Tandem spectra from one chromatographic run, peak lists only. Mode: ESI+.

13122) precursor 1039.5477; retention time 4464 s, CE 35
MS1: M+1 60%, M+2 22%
369.059 [49]
512.589 [25]
710.931 [60]
876.712 [76]
885.371 [69]
1005.552 [100]
1023.764 [27]

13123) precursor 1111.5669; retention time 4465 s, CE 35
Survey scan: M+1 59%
935.663 [70]
1015.171 [100]

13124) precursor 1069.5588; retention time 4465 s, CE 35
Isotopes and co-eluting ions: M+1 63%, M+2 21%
803.853 [25]
807.775 [21]
968.027 [47]
1018.455 [100]
1050.717 [48]

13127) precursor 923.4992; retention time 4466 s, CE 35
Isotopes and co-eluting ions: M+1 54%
405.426 [16]
423.310 [100]
549.176 [12]
566.980 [52]
567.669 [5]
580.928 [18]
581.553 [51]
584.421 [2]
585.145 [6]
599.347 [30]
725.237 [70]
743.213 [11]
760.769 [2]

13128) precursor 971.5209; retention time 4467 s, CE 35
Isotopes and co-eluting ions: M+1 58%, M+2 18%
296.898 [10]
423.335 [53]
581.606 [40]
825.351 [100]
953.257 [48]

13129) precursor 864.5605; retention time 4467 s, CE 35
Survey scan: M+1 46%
566.282 [6]
606.330 [16]
606.941 [4]
646.382 [33]
688.488 [17]
706.413 [26]
724.442 [5]
728.576 [47]
746.471 [60]
764.497 [84]
810.474 [8]
828.407 [44]
846.444 [100]
847.229 [3]

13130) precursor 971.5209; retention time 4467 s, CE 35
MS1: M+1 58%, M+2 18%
466.428 [30]
581.494 [90]
627.065 [41]
664.973 [100]

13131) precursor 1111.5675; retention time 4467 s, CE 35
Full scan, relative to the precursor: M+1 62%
816.430 [16]
1059.361 [59]
1077.672 [100]

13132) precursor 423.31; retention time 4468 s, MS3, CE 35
110.871 [77]
124.788 [32]
173.139 [59]
229.163 [100]
230.861 [84]
239.540 [54]
269.233 [100]
272.973 [64]
365.585 [63]
392.147 [27]
405.424 [54]

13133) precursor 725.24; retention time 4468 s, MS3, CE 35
241.438 [100]
417.007 [55]
509.821 [41]
581.569 [91]

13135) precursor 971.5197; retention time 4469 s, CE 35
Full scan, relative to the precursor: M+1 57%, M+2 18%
365.233 [36]
387.131 [11]
405.043 [8]
485.386 [24]
581.414 [100]
695.914 [21]
745.452 [13]
809.454 [33]
811.165 [24]

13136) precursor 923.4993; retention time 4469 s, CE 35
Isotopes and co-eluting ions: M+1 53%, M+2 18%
405.365 [27]
423.397 [82]
441.368 [10]
548.936 [3]
566.407 [14]
567.158 [45]
581.348 [76]
584.999 [10]
599.346 [20]
616.938 [3]
725.118 [100]
743.039 [23]
805.447 [3]
905.043 [4]

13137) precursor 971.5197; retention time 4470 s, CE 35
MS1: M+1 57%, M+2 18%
308.931 [67]
525.332 [100]
713.673 [29]
793.450 [46]
892.193 [33]

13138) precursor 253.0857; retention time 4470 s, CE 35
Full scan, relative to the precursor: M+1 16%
141.023 [7]
149.186 [7]
151.081 [100]
151.995 [17]
155.001 [3]
167.068 [6]
169.197 [4]
179.158 [4]
192.144 [3]
197.102 [7]
208.857 [6]
225.077 [18]
235.232 [18]
238.078 [43]

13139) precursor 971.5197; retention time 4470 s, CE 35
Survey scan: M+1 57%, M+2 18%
582.656 [100]
600.426 [41]
724.013 [56]
839.188 [26]

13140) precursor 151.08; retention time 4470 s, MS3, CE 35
52.446 [46]
94.973 [96]
104.990 [100]

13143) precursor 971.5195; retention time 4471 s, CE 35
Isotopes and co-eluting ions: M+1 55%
399.352 [25]
423.444 [55]
469.247 [45]
487.196 [6]
581.443 [40]
604.590 [6]
627.646 [20]
644.406 [30]
645.035 [31]
742.051 [9]
790.792 [11]
825.363 [100]
858.717 [10]
893.647 [35]

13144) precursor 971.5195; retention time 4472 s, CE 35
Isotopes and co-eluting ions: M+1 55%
423.420 [44]
469.459 [15]
581.276 [84]
599.126 [38]
645.719 [60]
663.000 [60]
824.824 [22]
825.444 [100]

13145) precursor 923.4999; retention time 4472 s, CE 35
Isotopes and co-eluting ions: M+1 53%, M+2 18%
363.134 [3]
405.357 [16]
423.387 [88]
441.461 [7]
453.184 [4]
536.848 [4]
549.184 [3]
567.049 [67]
581.343 [91]
599.510 [10]
725.028 [100]
742.856 [24]
743.509 [17]
761.524 [3]

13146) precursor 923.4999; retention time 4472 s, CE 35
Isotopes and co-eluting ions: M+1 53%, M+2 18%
405.316 [28]
423.262 [65]
424.284 [52]
550.237 [16]
567.104 [49]
568.089 [47]
581.341 [62]
582.354 [94]
585.832 [13]
599.309 [20]
600.375 [17]
725.057 [44]
726.101 [100]
744.070 [34]

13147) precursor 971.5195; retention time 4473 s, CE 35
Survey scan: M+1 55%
453.062 [39]
471.268 [36]
584.440 [44]
633.795 [47]
793.360 [68]
814.700 [79]
900.080 [100]
930.007 [77]
955.431 [69]

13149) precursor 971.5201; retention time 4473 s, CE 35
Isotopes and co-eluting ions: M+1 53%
453.345 [14]
488.061 [41]
581.268 [60]
582.025 [16]
627.657 [40]
628.303 [22]
649.305 [28]
657.658 [42]
825.430 [100]
826.282 [14]
923.220 [29]
928.382 [14]
954.724 [22]
955.855 [87]

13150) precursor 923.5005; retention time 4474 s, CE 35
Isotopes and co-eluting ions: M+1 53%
423.369 [72]
424.384 [94]
441.293 [15]
442.307 [14]
566.882 [39]
567.961 [31]
581.277 [46]
582.329 [85]
585.271 [18]
672.839 [24]
725.759 [100]
726.484 [53]
744.065 [26]
889.781 [14]

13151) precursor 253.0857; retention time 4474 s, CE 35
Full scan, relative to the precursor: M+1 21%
94.856 [3]
128.896 [4]
146.854 [5]
151.001 [100]
167.151 [10]
189.065 [3]
197.163 [4]
207.080 [4]
211.238 [4]
217.100 [6]
225.234 [18]
235.132 [21]
238.156 [25]
239.060 [5]

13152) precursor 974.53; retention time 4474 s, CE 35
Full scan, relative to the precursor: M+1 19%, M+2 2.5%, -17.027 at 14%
616.180 [5]
639.411 [4]
912.264 [14]
915.603 [100]

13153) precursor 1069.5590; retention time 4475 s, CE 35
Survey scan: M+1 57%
725.365 [20]
726.308 [100]
762.627 [48]
836.889 [65]
844.052 [25]
888.371 [51]
960.359 [64]
1026.211 [70]

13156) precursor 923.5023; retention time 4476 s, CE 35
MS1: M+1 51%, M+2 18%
423.343 [100]
424.412 [45]
567.129 [41]
568.039 [27]
581.481 [43]
582.357 [42]
584.686 [11]
599.250 [11]
600.255 [21]
725.187 [16]
726.257 [90]
742.587 [15]
744.034 [16]
762.087 [12]

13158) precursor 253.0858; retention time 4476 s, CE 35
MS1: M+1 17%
106.973 [3]
135.179 [6]
151.077 [100]
152.195 [6]
154.018 [6]
164.889 [8]
180.006 [4]
197.064 [6]
208.856 [5]
217.100 [8]
218.175 [5]
235.183 [25]
238.117 [8]
239.143 [28]

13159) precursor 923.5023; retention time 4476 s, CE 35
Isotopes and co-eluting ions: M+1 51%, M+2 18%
424.115 [27]
548.862 [55]
568.202 [59]
568.989 [40]
582.543 [21]
583.222 [100]
587.180 [29]
600.330 [43]
601.373 [70]
725.962 [51]
726.662 [42]
744.043 [19]
744.847 [79]
888.445 [17]

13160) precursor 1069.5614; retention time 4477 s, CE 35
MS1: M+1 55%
762.507 [33]
800.398 [65]
1001.855 [100]

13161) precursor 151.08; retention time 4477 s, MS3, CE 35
107.044 [100]
133.002 [70]

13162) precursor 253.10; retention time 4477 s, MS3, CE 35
56.935 [81]
78.900 [30]
151.142 [100]
169.318 [97]
225.183 [51]

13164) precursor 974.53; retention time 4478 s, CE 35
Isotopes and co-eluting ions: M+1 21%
582.709 [25]
692.523 [100]
956.003 [34]

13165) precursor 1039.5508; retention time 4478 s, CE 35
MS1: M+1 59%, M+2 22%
341.106 [57]
800.426 [100]

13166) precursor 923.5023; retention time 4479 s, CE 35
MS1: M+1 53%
423.146 [81]
425.351 [59]
510.515 [14]
568.997 [100]
582.516 [13]
583.544 [45]
601.387 [37]
680.656 [13]
726.690 [41]
727.332 [16]
744.488 [19]
745.137 [22]
865.448 [13]
893.440 [11]

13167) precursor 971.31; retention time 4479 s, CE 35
458.168 [100]
755.773 [14]
937.684 [16]
952.863 [75]

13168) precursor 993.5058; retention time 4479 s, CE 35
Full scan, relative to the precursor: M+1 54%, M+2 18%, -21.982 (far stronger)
330.993 [20]
379.172 [9]
415.149 [33]
427.322 [10]
445.038 [53]
463.408 [3]
489.286 [32]
507.225 [90]
817.880 [9]
847.629 [100]
859.540 [7]
917.892 [7]
975.558 [4]

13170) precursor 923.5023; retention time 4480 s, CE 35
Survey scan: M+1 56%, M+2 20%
379.218 [35]
425.333 [38]
566.676 [33]
568.109 [99]
568.982 [40]
581.627 [16]
583.255 [43]
599.601 [22]
601.144 [16]
725.810 [32]
726.913 [100]
744.944 [20]
846.678 [36]
907.411 [18]

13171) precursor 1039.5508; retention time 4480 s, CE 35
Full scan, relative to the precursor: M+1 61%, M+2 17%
483.310 [22]
979.677 [39]
995.714 [100]

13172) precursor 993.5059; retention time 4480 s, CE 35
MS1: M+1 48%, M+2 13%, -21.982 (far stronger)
299.198 [7]
331.120 [20]
349.195 [11]
415.344 [5]
427.136 [12]
445.281 [32]
488.675 [8]
489.301 [34]
507.311 [100]
548.879 [6]
597.572 [5]
685.785 [4]
847.571 [34]
975.554 [6]

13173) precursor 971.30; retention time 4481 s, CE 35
489.158 [57]
811.797 [64]
871.392 [24]
952.659 [100]
953.601 [38]

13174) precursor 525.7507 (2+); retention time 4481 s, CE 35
263.016 [6]
285.026 [5]
313.228 [9]
381.112 [7]
394.351 [10]
423.403 [5]
437.250 [6]
467.211 [9]
489.477 [5]
505.403 [100]
507.136 [4]
514.842 [16]
652.668 [4]
792.890 [6]

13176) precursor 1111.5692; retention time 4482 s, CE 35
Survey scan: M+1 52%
604.328 [31]
811.419 [33]
862.483 [25]
902.759 [100]
1101.082 [29]

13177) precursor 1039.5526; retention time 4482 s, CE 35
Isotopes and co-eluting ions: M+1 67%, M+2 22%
349.710 [100]
877.717 [81]
893.466 [22]
1004.003 [47]

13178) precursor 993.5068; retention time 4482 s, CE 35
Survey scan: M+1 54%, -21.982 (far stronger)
331.255 [16]
343.125 [2]
349.145 [6]
415.170 [13]
427.358 [7]
445.166 [48]
489.170 [39]
507.239 [100]
509.412 [5]
847.689 [43]
848.790 [8]
859.784 [4]
864.408 [5]
919.987 [4]

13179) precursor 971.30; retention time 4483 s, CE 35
953.016 [100]

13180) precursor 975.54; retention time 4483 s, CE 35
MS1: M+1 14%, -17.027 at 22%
367.952 [38]
503.209 [29]
846.707 [62]
915.667 [100]

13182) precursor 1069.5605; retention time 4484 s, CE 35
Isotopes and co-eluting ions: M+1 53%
721.096 [21]
725.460 [100]
765.615 [64]
887.355 [36]
930.754 [12]
954.751 [39]
976.310 [30]
1031.639 [28]
1033.403 [27]

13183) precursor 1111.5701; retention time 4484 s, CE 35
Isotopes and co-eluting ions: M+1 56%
1093.761 [100]

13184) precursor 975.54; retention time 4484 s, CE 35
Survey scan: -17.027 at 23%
690.806 [34]
787.921 [100]
915.618 [84]
952.420 [28]

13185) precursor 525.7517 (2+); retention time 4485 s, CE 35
278.383 [2]
299.170 [4]
461.548 [4]
505.387 [100]
506.441 [2]
507.566 [9]
513.751 [7]

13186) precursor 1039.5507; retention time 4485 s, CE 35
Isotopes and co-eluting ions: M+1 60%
381.542 [41]
409.298 [100]
768.463 [34]

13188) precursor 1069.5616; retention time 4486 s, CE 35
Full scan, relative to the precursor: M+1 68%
725.654 [100]
825.053 [21]
887.463 [8]
990.792 [44]
1033.453 [40]

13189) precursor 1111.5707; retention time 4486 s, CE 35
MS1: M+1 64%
681.336 [52]
831.662 [49]
1011.474 [100]

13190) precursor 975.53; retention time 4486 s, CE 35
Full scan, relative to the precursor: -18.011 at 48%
336.018 [53]
667.541 [100]
928.747 [40]

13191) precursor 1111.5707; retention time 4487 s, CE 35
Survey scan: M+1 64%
351.180 [100]
1022.589 [100]

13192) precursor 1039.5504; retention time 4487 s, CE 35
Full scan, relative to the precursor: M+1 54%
287.332 [35]
312.422 [66]
329.313 [100]
1022.361 [52]

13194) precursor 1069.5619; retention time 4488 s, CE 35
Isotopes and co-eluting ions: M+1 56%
725.399 [42]
887.105 [100]
977.557 [60]

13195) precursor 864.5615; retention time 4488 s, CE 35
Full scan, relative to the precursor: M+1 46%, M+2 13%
351.288 [5]
606.314 [46]
646.196 [17]
706.410 [45]
710.501 [8]
728.463 [39]
746.508 [68]
749.906 [6]
764.398 [87]
774.512 [4]
784.734 [4]
810.664 [16]
828.555 [36]
846.535 [100]

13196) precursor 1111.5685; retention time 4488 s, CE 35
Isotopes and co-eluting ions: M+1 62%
629.315 [100]
708.832 [73]
830.371 [27]

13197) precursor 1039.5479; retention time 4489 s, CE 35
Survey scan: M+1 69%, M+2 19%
669.609 [39]
993.425 [100]

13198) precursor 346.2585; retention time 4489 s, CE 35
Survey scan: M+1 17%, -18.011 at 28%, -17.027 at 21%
113.045 [25]
170.995 [21]
185.973 [50]
221.077 [37]
228.917 [24]
235.220 [30]
241.153 [49]
275.278 [88]
293.147 [76]
297.286 [34]
311.108 [99]
327.230 [47]
328.343 [100]
329.041 [81]

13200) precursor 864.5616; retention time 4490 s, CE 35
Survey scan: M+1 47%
605.853 [7]
606.456 [71]
646.256 [16]
688.629 [21]
702.651 [7]
706.443 [68]
710.428 [8]
728.244 [25]
728.848 [23]
746.416 [46]
764.503 [100]
810.581 [26]
828.577 [15]
846.550 [85]

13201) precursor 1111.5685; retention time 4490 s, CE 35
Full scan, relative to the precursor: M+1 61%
615.937 [22]
1009.665 [100]
1093.928 [49]

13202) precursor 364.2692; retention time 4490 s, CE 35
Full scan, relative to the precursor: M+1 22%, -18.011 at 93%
111.098 [8]
128.979 [16]
139.131 [23]
183.083 [17]
197.154 [8]
215.193 [16]
235.153 [11]
253.180 [20]
279.090 [14]
293.359 [28]
305.326 [100]
329.191 [28]
346.254 [38]
355.109 [14]

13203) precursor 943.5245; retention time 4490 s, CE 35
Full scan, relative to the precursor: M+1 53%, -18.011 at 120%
379.350 [100]
639.160 [71]
699.680 [64]

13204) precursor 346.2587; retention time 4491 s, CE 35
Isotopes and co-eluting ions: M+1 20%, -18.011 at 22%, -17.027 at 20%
171.077 [18]
189.109 [29]
223.238 [23]
227.180 [36]
241.220 [41]
249.163 [26]
257.198 [21]
265.205 [20]
275.237 [25]
293.227 [82]
311.130 [51]
315.035 [20]
328.226 [100]
328.984 [30]

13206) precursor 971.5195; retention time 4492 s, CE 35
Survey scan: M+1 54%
297.163 [11]
399.131 [22]
405.286 [16]
423.398 [31]
451.402 [40]
469.499 [47]
533.137 [25]
581.368 [92]
615.227 [13]
631.471 [24]
793.423 [15]
824.789 [100]
825.570 [27]
953.888 [61]

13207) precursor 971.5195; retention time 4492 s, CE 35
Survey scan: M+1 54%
582.542 [29]
675.003 [25]
679.422 [93]
801.466 [100]
817.201 [23]
847.379 [21]
954.751 [93]

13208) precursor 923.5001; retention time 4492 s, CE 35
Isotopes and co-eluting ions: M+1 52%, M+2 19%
405.274 [9]
423.407 [57]
549.453 [13]
567.067 [64]
581.380 [100]
585.038 [6]
599.318 [15]
617.382 [7]
719.847 [10]
725.263 [65]
743.226 [7]
877.174 [9]
887.560 [6]
906.006 [14]

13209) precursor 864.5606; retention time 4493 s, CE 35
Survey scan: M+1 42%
361.050 [4]
606.454 [66]
646.552 [23]
670.549 [4]
688.376 [13]
706.372 [29]
710.499 [14]
728.426 [36]
746.432 [58]
764.498 [100]
787.432 [7]
810.451 [13]
828.462 [28]
846.482 [85]

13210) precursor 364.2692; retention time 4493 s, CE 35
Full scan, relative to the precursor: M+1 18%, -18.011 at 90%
135.069 [12]
154.968 [10]
161.116 [6]
189.200 [5]
191.039 [9]
197.095 [11]
236.820 [14]
261.096 [7]
295.179 [6]
305.278 [100]
328.772 [18]
346.251 [66]
347.166 [20]
355.096 [15]

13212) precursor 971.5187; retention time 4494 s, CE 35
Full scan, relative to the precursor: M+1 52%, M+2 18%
405.445 [28]
423.843 [60]
468.287 [17]
484.780 [25]
524.343 [28]
581.544 [59]
645.234 [53]
662.975 [32]
740.713 [17]
793.292 [25]
825.026 [98]
923.839 [100]
943.817 [54]
947.592 [63]

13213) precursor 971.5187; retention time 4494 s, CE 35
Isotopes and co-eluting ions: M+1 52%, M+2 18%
451.340 [100]
949.348 [40]

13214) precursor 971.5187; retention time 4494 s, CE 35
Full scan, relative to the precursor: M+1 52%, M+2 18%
764.198 [52]
808.348 [58]
879.620 [33]
955.565 [100]

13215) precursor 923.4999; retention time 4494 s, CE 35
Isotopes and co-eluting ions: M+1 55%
337.887 [4]
365.380 [9]
405.423 [18]
422.806 [5]
423.418 [52]
549.257 [18]
567.050 [50]
581.315 [100]
599.324 [33]
611.630 [3]
725.330 [45]
742.830 [8]
827.520 [4]
870.247 [6]

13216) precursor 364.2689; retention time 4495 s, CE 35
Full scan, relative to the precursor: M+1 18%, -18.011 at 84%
135.020 [6]
139.030 [16]
164.931 [9]
168.970 [25]
203.076 [28]
211.036 [20]
295.328 [32]
301.083 [5]
305.368 [61]
315.176 [8]
329.072 [27]
333.284 [13]
345.899 [100]
346.919 [16]

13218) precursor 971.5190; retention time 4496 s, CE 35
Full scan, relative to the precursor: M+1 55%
264.849 [15]
289.349 [23]
391.467 [36]
423.478 [67]
469.348 [19]
514.281 [29]
563.124 [14]
581.298 [100]
711.344 [52]
743.488 [44]
784.665 [72]
795.059 [52]
892.727 [32]
910.000 [21]

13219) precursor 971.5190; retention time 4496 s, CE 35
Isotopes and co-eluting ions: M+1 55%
468.692 [20]
512.263 [13]
569.967 [51]
605.450 [61]
617.572 [61]
645.434 [100]
830.877 [79]
845.645 [88]

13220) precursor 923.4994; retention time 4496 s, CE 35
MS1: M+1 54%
405.289 [28]
423.705 [36]
553.218 [6]
566.897 [28]
581.465 [33]
585.408 [14]
599.358 [24]
611.187 [8]
646.049 [14]
679.056 [7]
725.201 [100]
760.562 [20]
839.870 [25]
905.418 [19]

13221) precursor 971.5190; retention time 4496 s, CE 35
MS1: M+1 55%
645.914 [41]
929.159 [100]
937.073 [20]

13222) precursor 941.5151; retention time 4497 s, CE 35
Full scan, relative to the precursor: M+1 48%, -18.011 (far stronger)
553.130 [100]
587.253 [71]
660.349 [38]
760.279 [76]

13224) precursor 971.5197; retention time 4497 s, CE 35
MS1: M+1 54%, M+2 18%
310.367 [49]
824.823 [100]

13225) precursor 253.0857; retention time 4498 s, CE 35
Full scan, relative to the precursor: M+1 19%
103.871 [4]
132.965 [7]
143.081 [3]
150.953 [100]
179.198 [6]
185.148 [4]
199.039 [4]
206.859 [5]
209.089 [5]
211.045 [4]
217.197 [13]
225.159 [21]
235.226 [41]
238.096 [14]

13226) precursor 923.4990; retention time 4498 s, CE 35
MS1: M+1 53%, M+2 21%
406.313 [12]
423.274 [36]
424.312 [100]
563.726 [9]
567.387 [16]
568.125 [55]
581.460 [51]
582.729 [16]
600.477 [35]
720.016 [14]
725.200 [43]
726.351 [46]
888.396 [12]
906.139 [11]

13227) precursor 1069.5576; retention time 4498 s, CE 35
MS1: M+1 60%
683.239 [100]

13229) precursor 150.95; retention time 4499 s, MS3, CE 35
94.678 [72]
101.972 [93]
107.107 [100]
122.966 [91]

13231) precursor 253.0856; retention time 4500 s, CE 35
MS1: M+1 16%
110.979 [3]
128.992 [9]
144.040 [3]
151.007 [100]
151.985 [7]
158.207 [4]
169.063 [5]
179.215 [4]
196.844 [6]
207.073 [6]
217.040 [19]
225.199 [19]
235.109 [47]
238.168 [8]

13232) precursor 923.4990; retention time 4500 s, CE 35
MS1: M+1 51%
351.006 [7]
365.676 [8]
424.423 [60]
549.154 [43]
567.634 [13]
568.278 [11]
581.282 [46]
582.515 [100]
600.520 [45]
644.280 [7]
726.252 [75]
744.052 [12]
761.154 [21]
895.729 [7]

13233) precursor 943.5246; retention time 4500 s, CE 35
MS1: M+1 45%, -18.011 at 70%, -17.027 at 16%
351.957 [25]
361.010 [98]
396.393 [43]
439.277 [30]
441.213 [40]
493.865 [92]
599.478 [96]
701.557 [33]
753.512 [45]
781.580 [100]
797.382 [15]
814.494 [20]
907.856 [25]

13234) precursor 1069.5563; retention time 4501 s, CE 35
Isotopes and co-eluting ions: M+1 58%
687.621 [15]
878.411 [100]
970.965 [57]
1034.391 [66]

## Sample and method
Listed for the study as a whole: food metagenome, blank sample
Mass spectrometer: LTQ-FT (Thermo Fisher Scientific)
Run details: food: Tofu; organism: food metagenome
Dataset: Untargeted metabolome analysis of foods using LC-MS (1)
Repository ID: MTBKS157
